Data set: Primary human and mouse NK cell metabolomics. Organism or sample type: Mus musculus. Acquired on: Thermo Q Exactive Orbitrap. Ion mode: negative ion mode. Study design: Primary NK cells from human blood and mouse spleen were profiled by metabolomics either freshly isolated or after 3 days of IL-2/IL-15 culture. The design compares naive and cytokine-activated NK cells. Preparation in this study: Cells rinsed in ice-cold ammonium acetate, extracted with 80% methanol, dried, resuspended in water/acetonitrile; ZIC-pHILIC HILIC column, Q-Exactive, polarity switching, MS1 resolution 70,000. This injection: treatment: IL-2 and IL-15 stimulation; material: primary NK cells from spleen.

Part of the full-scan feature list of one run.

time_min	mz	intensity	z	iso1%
14.79	192.911	5.8e3	-	-
14.79	172.916	5.0e3	-	-
14.87	99.044	1.3e4	-	-
14.87	323.135	9.1e3	-	-
14.87	100.002	8.4e3	-	-
14.87	165.011	7.9e3	-	-
14.87	287.150	7.2e3	-	-
14.87	144.074	6.5e3	-	-
14.87	200.933	6.3e3	-	-
14.91	145.000	6.9e3	-	-
14.91	136.040	5.7e3	-	-
14.91	184.983	5.6e3	-	-
14.91	244.127	4.9e3	-	-
14.96	183.033	8.3e3	-	-
14.96	181.087	7.8e3	-	-
14.96	156.939	6.6e3	-	-
15.00	99.044	1.2e4	-	-
15.00	303.145	1.1e4	-	-
15.00	184.109	1.1e4	-	-
15.00	378.045	8.2e3	-	-
15.00	229.072	8.0e3	-	-
15.00	318.164	7.6e3	-	-
15.00	389.218	7.5e3	-	-
15.00	297.244	6.8e3	-	-
15.00	297.047	6.7e3	-	-
15.00	156.012	5.9e3	-	-
15.04	162.077	8.0e3	-	-
15.04	247.155	5.7e3	-	-
15.08	328.925	2.5e4	-	-
15.08	481.021	2.1e4	-	-
15.08	74.032	5.7e3	-	-
15.08	198.949	5.5e3	-	-
15.12	143.034	3.3e4	-	-
15.12	94.976	1.4e4	-	-
15.12	357.192	9.5e3	-	-
15.12	89.060	8.1e3	-	-
15.12	287.114	7.8e3	-	-
15.12	363.166	6.2e3	-	-
15.12	168.066	6.0e3	-	-
15.12	124.001	6.0e3	-	-
15.12	194.952	5.7e3	-	-
15.12	197.020	5.6e3	-	-
15.12	389.182	5.1e3	-	-
15.16	182.955	2.9e4	-	-
15.16	238.889	6.6e3	-	-
15.16	75.994	6.2e3	-	-
15.16	301.129	6.2e3	-	-
15.21	155.001	9.7e3	-	-
15.21	313.166	8.7e3	-	-
15.21	329.925	5.3e3	-	-
15.25	122.997	8.4e3	-	-
15.25	110.071	7.1e3	-	-
15.25	111.044	6.6e3	-	-
15.25	233.924	6.3e3	-	-
15.25	194.082	6.2e3	-	-
15.25	153.055	6.2e3	-	-
15.25	214.189	5.6e3	-	-
15.25	317.124	5.1e3	-	-
15.29	359.208	1.1e4	-	-
15.29	407.902	8.9e3	-	-
15.29	341.109	5.3e3	-	-
15.33	259.083	8.2e3	-	-
15.33	112.039	7.6e3	-	-
15.33	174.962	7.0e3	-	-
15.33	95.005	7.0e3	-	-
15.37	99.044	1.2e4	-	-
15.37	272.081	7.9e3	-	-
15.41	305.125	8.8e3	-	-
15.41	100.002	8.6e3	-	-
15.46	247.082	7.4e3	-	-
15.46	136.991	6.2e3	-	-
15.46	372.877	5.7e3	-	-
15.46	244.932	4.6e3	-	-
15.49	180.958	1.5e4	-	-
15.49	392.864	1.4e4	-	-
15.49	224.093	8.7e3	-	-
15.49	122.025	7.8e3	-	-
15.49	180.066	7.4e3	-	-
15.49	389.218	7.3e3	-	-
15.49	382.207	7.2e3	-	-
15.53	99.044	1.2e4	-	-
15.53	123.988	6.6e3	-	-
15.53	228.957	6.1e3	-	-
15.53	297.047	5.4e3	-	-
15.53	343.176	4.7e3	-	-
15.53	162.076	4.6e3	-	-
15.53	433.244	4.2e3	-	-
15.57	123.996	2.7e4	-	-
15.57	287.150	7.0e3	-	-
15.57	159.029	6.1e3	-	-
15.62	613.535	1.8e4	-	-
15.62	289.166	7.2e3	-	-
15.62	76.990	7.0e3	-	-
15.62	312.172	6.9e3	-	-
15.66	574.522	8.2e3	-	-
15.66	186.077	7.6e3	-	-
15.66	197.020	6.4e3	-	-
15.70	574.022	3.4e4	-	-
15.70	94.983	1.4e4	-	-
15.70	684.050	1.1e4	-	-
